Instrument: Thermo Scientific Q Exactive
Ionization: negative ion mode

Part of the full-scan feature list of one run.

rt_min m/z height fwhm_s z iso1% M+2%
3.92 293.176 7.7e5 11 1 21 -
3.92 171.139 6.9e5 9 - - -
3.92 148.041 4.3e5 21 - - -
3.92 243.160 3.4e5 10 1 13 -
3.92 275.114 3.3e5 20 - - -
3.92 253.085 3.1e5 16 - - -
3.92 185.155 2.1e5 11 - - -
3.94 172.041 2.9e5 13 - - -
3.95 289.130 7.8e5 12 - - -
3.96 217.108 4.6e5 11 - - -
3.96 299.078 3.1e5 10 - - -
3.96 159.030 2.0e5 29 - - -
3.96 299.260 2.7e5 8 - - -
3.97 177.041 5.1e5 11 - - -
3.97 241.181 2.5e5 7 - - -
3.98 273.135 1.5e6 10 1 15 -
3.98 309.112 2.6e5 11 - - -
3.98 345.156 2.2e5 12 - - -
3.98 253.145 5.4e5 6 1 14 -
3.98 179.035 4.0e5 7 - - -
3.98 159.103 2.7e5 8 - - -
3.99 227.166 1.3e6 5 1 13 -
3.99 512.269 7.9e5 6 1 31 -
3.99 333.092 4.0e5 5 - - -
3.99 359.172 3.7e5 6 - - -
3.99 243.088 3.4e5 15 - - -
3.99 275.150 2.5e5 8 - - -
3.99 343.141 2.1e5 9 - - -
3.99 311.223 2.0e5 8 - - -
3.99 255.088 1.1e6 10 - - -
3.99 301.130 4.7e5 8 - - -
3.99 269.176 3.9e5 6 - - -
3.99 149.061 3.6e5 6 - - -
3.99 163.077 3.5e5 5 - - -
3.99 313.166 3.4e5 6 - - -
3.99 299.114 3.0e5 13 - - -
3.99 271.228 2.8e5 6 - - -
3.99 297.099 2.8e5 7 - - -
3.99 311.127 2.5e5 8 - - -
3.99 496.274 2.4e5 5 1 36 -
3.99 327.146 2.1e5 8 - - -
3.99 192.049 2.0e5 6 - - -
4.00 143.108 1.4e6 5 1 8 -
4.00 271.119 7.3e5 7 1 15 -
4.00 287.114 4.5e5 13 - - -
4.00 555.274 3.8e5 4 1 38 -
4.00 343.177 3.5e5 6 - - -
4.00 201.041 3.1e5 10 - - -
4.00 313.131 2.6e5 10 - - -
4.00 249.127 2.4e5 5 - - -
4.00 303.109 2.3e5 13 - - -
4.00 357.229 2.0e5 5 - - -
4.00 379.153 2.0e5 6 - - -
4.00 259.119 1.4e6 9 1 14 -
4.00 299.187 1.4e6 5 1 17 -
4.00 202.091 1.2e6 4 - - -
4.00 255.161 6.8e5 4 - - -
4.00 259.083 6.3e5 11 1 14 -
4.00 241.108 4.9e5 9 - - -
4.00 285.135 4.0e5 7 - - -
4.00 335.163 3.9e5 5 - - -
4.00 229.072 3.9e5 14 - - -
4.00 189.041 3.7e5 17 - - -
4.00 241.012 3.6e5 5 - - -
4.00 285.171 3.4e5 7 - - -
4.00 285.099 2.7e5 11 - - -
4.00 315.182 2.7e5 13 - - -
4.00 287.187 2.6e5 5 - - -
4.00 283.192 2.6e5 13 - - -
4.00 341.197 2.5e5 5 - - -
4.00 287.150 2.3e5 7 - - -
4.00 271.083 2.3e5 14 - - -
4.00 313.239 2.1e5 5 - - -
4.00 327.182 2.1e5 6 - - -
4.00 238.068 2.0e5 5 - - -
4.01 313.203 3.4e5 5 - - -
4.01 227.093 6.2e5 7 - - -
4.01 271.155 3.9e5 7 - - -
4.01 141.056 2.7e5 10 - - -
4.01 317.125 2.4e5 11 - - -
4.01 271.192 2.2e5 6 - - -
4.01 341.161 2.0e5 7 - - -
4.02 229.108 1.5e6 6 - - -
4.02 257.103 1.5e6 6 1 13 -
4.02 129.092 1.4e6 5 1 8 -
4.02 507.273 1.3e6 5 1 27 -
4.02 265.075 1.0e6 5 - - -
4.02 231.088 8.6e5 10 - - -
4.02 123.045 5.9e5 7 - - -
4.02 299.150 5.4e5 5 1 17 -
4.02 197.082 4.8e5 6 - - -
4.02 113.061 4.7e5 9 - - -
4.02 239.129 4.6e5 4 - - -
4.02 185.046 4.4e5 12 - - -
4.02 315.146 4.1e5 9 - - -
4.02 269.104 4.1e5 8 - - -
4.02 211.134 4.0e5 5 - - -
4.02 255.124 4.0e5 7 - - -
4.02 241.031 3.8e5 5 - - -
4.02 297.171 3.4e5 5 - - -
4.02 283.119 3.0e5 8 - - -
4.02 229.181 3.0e5 4 - - -
4.02 199.061 2.7e5 7 - - -
4.02 329.161 2.5e5 9 - - -
4.02 169.051 2.5e5 15 - - -
4.02 153.092 2.4e5 6 - - -
4.02 337.107 2.3e5 6 - - -
4.02 217.072 2.2e5 22 - - -
4.02 357.156 2.1e5 8 - - -
4.02 253.108 2.1e5 6 - - -
4.02 395.148 2.1e5 7 - - -
4.02 295.096 2.1e5 5 - - -
4.02 357.193 2.0e5 6 - - -
4.02 339.086 2.0e5 5 - - -
4.02 157.051 1.4e6 6 1 11 -
4.02 243.124 1.3e6 5 1 12 -
4.02 199.134 9.8e5 4 1 10 -
4.02 167.035 9.4e5 7 1 9 -
4.02 257.140 8.6e5 5 1 14 -
4.02 187.098 7.8e5 6 - - -
4.02 145.087 6.3e5 8 - - -
4.02 245.103 6.3e5 10 1 14 -
4.02 233.103 6.1e5 7 - - -
4.02 213.077 5.8e5 7 - - -
4.02 283.156 5.8e5 5 1 17 -
4.02 185.082 4.8e5 8 - - -
4.02 762.509 4.7e5 6 1 47 30
4.02 97.066 4.1e5 9 - - -
4.02 201.113 3.6e5 5 - - -
4.02 201.077 3.2e5 11 - - -
4.02 297.135 3.1e5 9 - - -
4.02 239.093 3.1e5 11 - - -
4.02 868.608 3.1e5 6 - - -
4.02 369.302 3.0e5 6 - - -
4.02 738.509 2.8e5 6 1 40 -
4.02 183.066 2.8e5 14 - - -
4.02 335.127 2.7e5 4 - - -
4.02 277.122 2.6e5 6 - - -
4.02 125.061 2.4e5 9 - - -
4.02 325.106 2.2e5 18 - - -
4.02 269.140 2.2e5 7 - - -
4.02 307.096 2.1e5 6 - - -
4.02 203.056 2.0e5 22 - - -
4.03 185.118 6.5e5 5 - - -
4.03 227.129 5.7e5 5 - - -
4.03 187.061 4.7e5 12 - - -
4.03 203.093 2.7e5 8 - - -
4.03 131.071 2.1e5 8 - - -
4.03 145.014 3.7e5 18 - - -
4.03 864.532 2.5e5 6 1 54 42
4.03 279.101 2.1e5 4 - - -
4.03 846.563 2.1e5 7 - - -
4.04 840.577 8.0e5 6 1 53 16
4.04 864.577 5.9e5 5 1 49 -
4.04 841.536 5.0e5 7 - - -
4.04 844.567 4.7e5 7 - - -
4.04 136.077 2.6e5 6 - - -
4.05 334.252 4.6e5 4 - - -
4.05 333.112 4.1e5 6 - - -
4.05 159.066 3.1e5 6 - - -
4.05 269.080 2.0e5 7 - - -
4.06 98.967 1.4e6 28 - - -
4.06 840.533 9.1e5 7 - - -
4.06 313.100 4.2e5 5 - - -
4.06 842.538 3.7e5 6 - - -
4.07 71.014 1.1e6 23 - - -
4.07 136.892 6.4e5 16 - - -
4.07 135.895 2.4e5 16 - - -
4.08 816.576 3.8e5 6 1 45 -
4.08 792.533 8.5e5 7 1 50 38
4.08 845.570 2.6e5 8 - - -
4.09 426.186 5.2e5 7 1 28 28
4.10 218.104 3.2e5 40 - - -
4.13 118.001 2.1e5 132 - - -
4.14 121.041 2.9e5 13 - - -
4.16 181.062 3.3e5 13 - - -
4.17 224.008 2.1e5 114 - - -
4.19 116.004 3.0e5 162 - - -
4.19 208.935 2.4e5 57 - - -
4.27 106.041 7.1e5 1 - - -
4.53 330.919 2.8e5 112 - - -
4.61 106.041 2.7e5 3 - - -
4.93 106.041 2.9e5 2 - - -
4.95 106.041 2.6e5 1 - - -
5.09 106.041 2.5e5 5 - - -
5.21 171.103 9.7e5 27 - - -
5.49 199.098 3.0e5 57 - - -
5.86 127.017 2.8e5 33 - - -
5.92 514.285 3.8e5 51 1 36 -
6.06 127.077 2.0e5 55 - - -
6.08 443.325 2.6e5 17 - - -
6.16 127.017 2.7e5 22 - - -
6.28 169.070 4.1e5 74 - - -
6.34 204.043 1.3e6 74 - - -
6.34 782.341 2.1e5 14 - - -
6.36 206.041 4.5e5 69 - - -
6.42 837.508 2.1e5 28 - - -
6.43 443.991 3.3e5 61 - - -
6.44 835.344 2.4e5 44 - - -
6.44 553.992 3.2e5 47 - - -
6.44 479.326 2.2e5 24 - - -
6.45 730.004 2.2e5 11 - - -
6.46 462.324 3.0e5 27 - - -
6.52 127.017 3.1e5 46 - - -
6.53 518.656 2.4e5 60 - - -
6.55 660.664 2.2e5 8 - - -
6.55 766.671 2.2e5 8 - - -
6.59 98.949 2.9e5 58 - - -
6.59 677.000 2.0e5 26 - - -
6.61 765.339 2.0e5 17 - - -
6.61 838.007 6.9e5 72 - - -
6.64 840.004 3.4e5 58 - - -
6.64 802.672 2.5e5 30 - - -
6.64 839.006 2.9e5 16 - - -
6.65 766.005 2.2e5 11 - - -
6.67 426.323 4.0e5 61 - - -
6.70 464.321 2.7e5 38 - - -
6.75 837.342 4.5e5 44 - - -
6.76 694.002 5.0e5 73 - - -
6.76 481.323 3.8e5 22 - - -
6.76 481.989 3.1e5 37 - - -
6.76 606.329 2.2e5 19 - - -
6.76 783.672 3.4e5 50 - - -
6.76 428.986 3.4e5 30 - - -
6.76 550.663 2.9e5 9 - - -
6.76 501.654 2.5e5 44 - - -
6.77 784.338 3.8e5 56 1 21 67
6.77 425.657 2.3e5 14 - - -
6.78 446.654 3.7e5 64 - - -
6.78 697.331 3.0e5 23 - - -
6.78 514.661 2.0e5 20 - - -
6.78 500.988 4.4e5 56 - - -
6.79 517.324 4.4e5 54 - - -
6.80 70.927 2.0e5 44 - - -
6.81 944.013 2.4e5 7 - - -
6.82 429.651 2.5e5 45 - - -
6.82 641.664 2.4e5 13 - - -
6.83 640.999 2.9e5 43 - - -
6.83 803.337 2.3e5 9 - - -
6.83 553.326 3.5e5 54 - - -
6.85 241.031 2.7e5 13 - - -
6.85 226.013 2.0e5 6 - - -
6.87 542.494 3.2e5 36 - - -
6.87 626.348 2.1e5 3 - - -
6.87 478.295 8.2e5 4 1 24 -
6.87 526.295 4.1e5 3 1 34 65
6.87 208.986 3.4e5 7 - - -
6.87 504.310 3.0e5 3 - - -
6.88 476.279 1.0e6 4 1 22 -
6.88 582.378 4.2e5 3 1 34 -
6.88 488.248 3.5e5 3 1 35 -
6.88 410.652 2.6e5 22 - - -
6.88 412.982 2.4e5 25 - - -
6.88 568.268 2.4e5 5 - - -
6.88 496.248 2.2e5 3 - - -
6.88 576.288 2.2e5 4 - - -
6.88 514.285 1.2e6 4 1 36 20
6.88 528.309 5.1e5 4 1 30 -
6.88 296.617 4.5e5 4 - - -
6.88 231.088 4.4e5 6 - - -
6.88 604.318 4.3e5 3 1 54 42
6.88 544.318 3.5e5 5 1 29 36
6.88 462.287 3.0e5 5 - - -
6.88 457.237 3.0e5 3 - - -
6.88 508.340 2.9e5 5 - - -
6.88 229.108 2.3e5 11 - - -
6.88 100.004 2.0e5 7 - - -
6.89 524.300 8.9e5 4 1 25 -
6.89 571.290 4.0e5 4 - - -
6.89 410.201 3.3e5 3 - - -
6.89 582.308 2.9e5 4 - - -
6.89 313.239 2.2e5 4 - - -
6.89 319.177 2.1e5 4 - - -
6.89 605.663 2.1e5 26 - - -
6.89 168.832 2.0e5 7 - - -
6.89 97.066 2.9e5 39 - - -
6.89 299.223 2.3e5 5 - - -
6.89 433.236 2.2e5 4 - - -
6.89 595.289 2.0e5 3 - - -
6.90 192.067 4.8e5 5 - - -
6.90 276.480 4.3e5 73 - - -
6.90 305.161 3.7e5 4 - - -
6.90 300.985 3.6e5 27 - - -
6.90 496.269 4.2e5 5 - - -
6.91 545.490 2.4e5 9 - - -
6.91 873.340 2.1e5 8 - - -
6.91 231.078 2.1e5 5 - - -
6.91 493.485 2.0e5 59 - - -
6.91 178.051 5.2e5 8 - - -
6.91 434.491 4.7e5 84 - - -
6.91 385.482 4.7e5 44 - - -
6.91 439.484 2.7e5 28 - - -
6.91 413.981 2.6e5 16 - - -
6.91 482.654 2.5e5 11 - - -
6.92 246.983 1.6e6 95 - - -
6.92 445.322 6.1e5 48 - - -
6.92 352.989 5.2e5 57 - - -
6.92 543.493 2.9e5 12 - - -
6.92 642.996 2.1e5 13 - - -
6.92 517.990 8.3e5 91 - - -
6.92 490.490 8.2e5 93 - - -
6.92 497.660 6.8e5 88 - - -
6.92 491.489 6.6e5 74 - - -
6.92 428.320 5.5e5 10 - - -
6.92 480.658 4.0e5 19 - - -
6.92 447.319 3.5e5 4 - - -
6.92 514.994 3.3e5 55 3 97 -
6.92 785.669 2.7e5 11 - - -
6.92 587.995 2.4e5 9 - - -
6.92 70.965 2.3e5 6 - - -
6.92 72.963 2.2e5 6 - - -
6.92 408.655 2.1e5 61 - - -
6.92 549.997 2.1e5 4 - - -
6.93 275.481 4.6e5 73 - - -
6.93 498.263 3.1e5 10 - - -
6.93 787.000 2.2e5 8 - - -
6.93 277.479 3.5e5 42 - - -
6.93 409.321 2.9e5 62 - - -
6.93 732.000 2.2e5 12 - - -
6.94 461.991 9.8e5 84 - - -
6.94 695.999 4.9e5 9 - - -
6.94 463.655 2.8e5 54 - - -
6.94 622.998 2.1e5 14 - - -
6.94 660.664 2.1e5 11 - - -
6.95 464.987 1.4e6 89 1 30 -
6.95 407.990 1.3e6 64 - - -
6.95 382.487 1.1e6 72 - - -
6.95 498.991 1.0e6 73 - - -
6.95 498.325 8.8e5 93 - - -
6.95 305.977 8.8e5 90 - - -
6.95 353.988 8.7e5 74 - - -
6.95 436.488 8.7e5 73 - - -
6.95 489.491 8.4e5 95 - - -
6.95 381.488 7.4e5 95 - - -
6.95 435.490 6.9e5 67 - - -
6.95 694.668 6.6e5 9 - - -
6.95 427.654 5.8e5 71 - - -
6.95 496.994 5.2e5 9 - - -
6.95 551.994 4.2e5 10 - - -
6.95 551.328 3.7e5 60 - - -
6.95 492.487 3.6e5 94 - - -
6.95 479.992 3.4e5 11 - - -
6.95 596.497 3.0e5 11 - - -
6.95 405.993 3.0e5 29 - - -
6.95 326.488 2.9e5 73 - - -
6.95 304.979 2.9e5 26 - - -
6.95 458.996 2.8e5 14 - - -
6.95 658.000 2.5e5 6 - - -
6.95 588.661 2.5e5 12 - - -
6.95 178.950 2.5e5 13 - - -
6.95 597.495 2.5e5 13 - - -
6.95 837.507 2.2e5 7 - - -
6.95 697.996 2.0e5 12 - - -
6.95 357.982 1.3e6 87 - - -
6.95 299.986 1.2e6 97 - - -
6.95 91.967 1.0e6 77 - - -
6.95 358.981 1.0e6 88 - - -
6.95 408.988 9.0e5 88 - - -
6.95 411.984 8.8e5 86 - - -
6.95 302.982 6.7e5 74 - - -
6.95 110.917 6.3e5 67 - - -
6.95 695.333 6.0e5 10 - - -
6.95 445.988 5.2e5 49 - - -
6.95 516.659 4.3e5 71 3 111 -
6.95 692.671 3.1e5 7 - - -
6.95 658.666 2.5e5 10 - - -
6.95 642.330 2.4e5 9 - - -
6.95 433.493 2.3e5 45 - - -
6.95 595.498 2.1e5 10 - - -
6.96 127.944 1.1e6 70 - - -
6.96 488.493 7.0e5 92 - - -
6.96 500.322 6.4e5 72 - - -
6.96 426.989 5.2e5 74 - - -
6.96 444.656 4.8e5 60 - - -
6.96 836.010 4.5e5 11 - - -
6.96 696.665 4.1e5 11 - - -
6.96 285.208 4.0e5 8 - - -
6.96 693.336 3.7e5 12 1 38 -
6.96 406.991 3.0e5 25 - - -
6.96 199.970 1.2e6 97 - - -
6.96 331.480 1.2e6 103 - - -
6.96 146.967 5.5e5 76 - - -
6.97 518.989 2.3e5 28 - - -
6.97 459.994 2.2e5 10 - - -
6.97 767.335 2.0e5 20 - - -
6.97 327.486 1.1e6 103 - - -
6.97 384.484 8.1e5 65 - - -
6.97 438.485 4.8e5 72 - - -
6.97 836.676 4.7e5 11 - - -
6.97 785.004 4.2e5 10 - - -
6.97 839.338 3.7e5 9 - - -
6.97 801.340 3.5e5 6 - - -
6.97 380.489 3.4e5 82 - - -
6.97 274.483 3.0e5 27 - - -
6.97 386.480 2.4e5 38 - - -
6.97 800.674 2.3e5 14 - - -
6.97 554.657 2.0e5 37 - - -
6.97 786.336 2.0e5 8 - - -
6.98 460.993 1.2e6 101 - - -
6.98 463.988 1.1e6 80 - - -
